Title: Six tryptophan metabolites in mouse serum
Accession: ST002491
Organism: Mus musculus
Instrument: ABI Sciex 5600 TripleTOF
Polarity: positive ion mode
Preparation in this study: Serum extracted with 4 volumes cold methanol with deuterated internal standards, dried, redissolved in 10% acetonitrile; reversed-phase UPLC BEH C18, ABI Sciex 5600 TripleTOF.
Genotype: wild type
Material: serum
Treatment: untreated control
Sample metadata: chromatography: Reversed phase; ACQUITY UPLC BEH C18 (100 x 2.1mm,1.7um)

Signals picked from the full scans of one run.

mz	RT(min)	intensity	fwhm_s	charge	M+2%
110.008	0.87	6.0e3	10	-	-
158.963	0.99	1.9e4	7	-	-
80.947	1.03	5.0e3	7	-	-
203.053	1.07	5.5e5	7	1	2
383.116	1.07	1.7e5	10	1	3
104.107	1.07	4.7e4	7	-	-
175.119	1.07	1.3e4	14	-	-
372.737	1.07	7.7e3	7	-	-
169.058	1.07	6.4e3	7	-	-
256.821	1.07	4.9e3	7	-	-
202.417	1.07	4.0e3	7	-	-
132.076	1.11	1.5e4	7	-	-
140.068	1.11	1.1e4	10	-	-
427.095	1.11	7.7e3	7	-	-
97.028	1.11	3.4e3	7	-	-
471.059	1.11	2.5e3	10	-	-
164.928	1.11	1.9e3	12	-	-
449.077	1.15	4.8e3	10	-	-
298.101	1.15	2.1e3	14	-	-
85.028	1.15	1.9e3	17	-	-
217.068	1.23	4.4e4	7	1	-
118.086	1.23	2.4e4	17	1	-
323.005	1.23	2.1e3	24	-	-
332.956	1.23	1.8e3	12	-	-
204.123	1.27	1.5e5	10	1	1
79.021	1.27	1.1e5	7	1	8
63.998	1.27	1.5e4	7	-	-
101.002	1.27	4.5e3	10	-	-
158.117	1.27	2.8e3	14	-	-
130.087	1.27	2.7e3	14	-	-
61.010	1.27	1.9e3	7	-	-
307.083	1.31	9.7e4	7	2	-
614.163	1.31	3.8e4	7	1	-
215.016	1.31	2.1e4	10	-	-
308.085	1.31	1.9e4	14	-	-
657.124	1.31	1.8e4	7	-	-
637.141	1.31	1.4e4	7	-	-
150.058	1.31	9.5e3	12	-	-
267.058	1.31	7.1e3	7	-	-
667.070	1.31	4.6e3	7	-	-
